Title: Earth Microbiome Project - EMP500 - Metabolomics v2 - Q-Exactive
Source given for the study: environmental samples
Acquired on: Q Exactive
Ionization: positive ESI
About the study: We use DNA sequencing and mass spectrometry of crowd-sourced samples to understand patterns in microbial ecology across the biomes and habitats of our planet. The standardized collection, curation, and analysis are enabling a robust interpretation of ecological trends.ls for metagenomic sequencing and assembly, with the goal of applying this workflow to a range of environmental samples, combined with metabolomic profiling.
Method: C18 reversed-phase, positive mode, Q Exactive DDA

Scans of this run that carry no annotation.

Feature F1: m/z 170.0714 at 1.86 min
170.0708 100
155.0339 15
142.0582 14
110.0317 6

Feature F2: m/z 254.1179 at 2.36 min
254.1174 100
120.0809 46
86.0964 13
137.8785 4

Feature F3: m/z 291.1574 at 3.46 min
291.1578 100
145.1007 11
69.0341 8
95.0855 8
148.9406 7
86.0962 7
149.0966 7
127.9017 7
190.0860 7

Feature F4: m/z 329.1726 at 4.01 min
329.1729 100
86.0969 6
311.0134 5
311.1641 5
151.1535 5
93.0701 5
56.0330 5
61.0540 4
55.8953 4
61.8873 4

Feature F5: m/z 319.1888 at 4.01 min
319.1887 100
301.1779 10
171.1166 8
204.1929 7
119.0857 7
147.0796 6
161.0952 6
273.1849 6

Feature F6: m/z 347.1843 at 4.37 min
347.1826 100
210.0403 15
329.1732 12
303.0783 8
187.1088 8
149.0965 8
222.2750 7
231.9963 7
73.0335 7
97.1187 6

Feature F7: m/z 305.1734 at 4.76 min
305.1726 100
81.0701 18
95.0855 13
287.1998 12
93.0700 11
107.0856 11
119.0857 9
109.1016 9
157.1007 8
121.1012 7

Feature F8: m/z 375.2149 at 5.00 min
375.2126 100
119.0856 11
357.2032 11
175.1467 8
81.0702 8
95.0855 7
88.0391 7
86.0955 7
205.9118 6
53.0608 6

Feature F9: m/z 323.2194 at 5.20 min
323.2195 100
219.0294 12
291.1951 8
95.0857 8
93.0699 7
81.0701 7
125.0965 6
305.2205 5
251.1241 5
91.0543 5

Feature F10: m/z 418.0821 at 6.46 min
418.0826 100
83.0856 10
155.0103 8
109.1011 4
95.0854 4
81.0700 4
98.9841 3
67.0546 3
264.2400 3
289.9853 3

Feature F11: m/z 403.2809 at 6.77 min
403.2826 100
105.0699 13
284.2653 10
91.0544 10
194.1042 8
317.1388 7
109.1014 5
95.0860 5
283.2608 5
309.0611 5

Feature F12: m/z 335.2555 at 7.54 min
335.2551 100
95.0854 15
81.0701 9
67.0546 9
265.0852 9
135.1163 5
109.1014 5
133.0219 5
211.0229 4
55.0548 4

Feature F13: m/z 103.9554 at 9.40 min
62.9294 100
58.0655 24
60.0812 4
56.0494 3

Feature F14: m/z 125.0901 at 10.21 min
125.0906 100
114.6152 9
64.8222 7
84.0638 7
83.3686 7
51.7085 6
71.4361 6
62.3125 6
50.1649 5
53.8695 5

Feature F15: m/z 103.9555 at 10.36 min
62.9295 100
58.0655 9
60.0814 5
73.9801 3

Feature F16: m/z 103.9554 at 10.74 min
62.9295 100
58.0654 6
53.0820 3

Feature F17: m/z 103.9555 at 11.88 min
62.9294 100
58.0655 8
60.0812 4

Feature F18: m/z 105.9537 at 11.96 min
97.0076 100
64.9276 85
78.9972 17
99.0032 8
60.9869 7

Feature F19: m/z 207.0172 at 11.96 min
115.9640 100
133.9745 43
184.0015 14
165.9910 9
116.9718 6
156.9904 5

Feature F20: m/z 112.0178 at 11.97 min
70.9421 100
89.0020 79
88.9524 49
98.0072 39
106.9629 10
88.0043 9
71.9405 7
97.0095 5
79.9967 2

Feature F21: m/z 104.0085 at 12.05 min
97.0075 100
62.9294 36
78.9972 15
99.0031 6
60.9868 5
58.0656 5

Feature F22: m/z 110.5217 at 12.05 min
87.0040 100
77.9989 15
88.0041 11
72.9373 7
96.0092 6
90.9476 5
97.0094 4
108.9582 2

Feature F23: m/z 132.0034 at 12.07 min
122.0192 100
72.9374 97
113.9636 60
90.9477 52
99.0032 50
62.9294 39
90.9032 35
121.9661 34
88.0042 25
97.0086 18

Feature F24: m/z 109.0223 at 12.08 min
67.9352 100
87.0041 31
86.0064 23
72.9374 7
68.9430 5
85.9454 5
90.9476 5
103.9559 4
77.9989 3
96.0093 3

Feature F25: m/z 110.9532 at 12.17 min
88.0042 100
87.0041 61
97.0095 50
69.9337 22
70.9421 16
51.9405 13
67.9352 10
96.0093 8
77.9989 8
88.9523 7

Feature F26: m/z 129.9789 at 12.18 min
87.0041 100
113.9636 27
97.0076 15
77.9988 11
88.9525 10
96.0093 9
70.9421 5
86.0064 5
111.9684 4
125.9610 4

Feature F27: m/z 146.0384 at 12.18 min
122.0191 100
123.0229 71
123.9643 63
124.0149 35
121.9662 28
122.9707 17
118.9674 14
97.0076 13
64.9277 10
62.9295 8

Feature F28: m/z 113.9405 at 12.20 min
72.9373 100
90.9476 54
108.9582 13

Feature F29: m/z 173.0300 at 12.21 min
150.0142 100
122.0192 61
149.9404 17
132.0034 14
99.0032 13
90.9031 8
131.9303 7
131.9742 6
149.9840 5
148.9763 4

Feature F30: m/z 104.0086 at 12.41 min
97.0076 100
58.0656 23
78.9972 15
62.9294 7
99.0032 6
60.9869 5
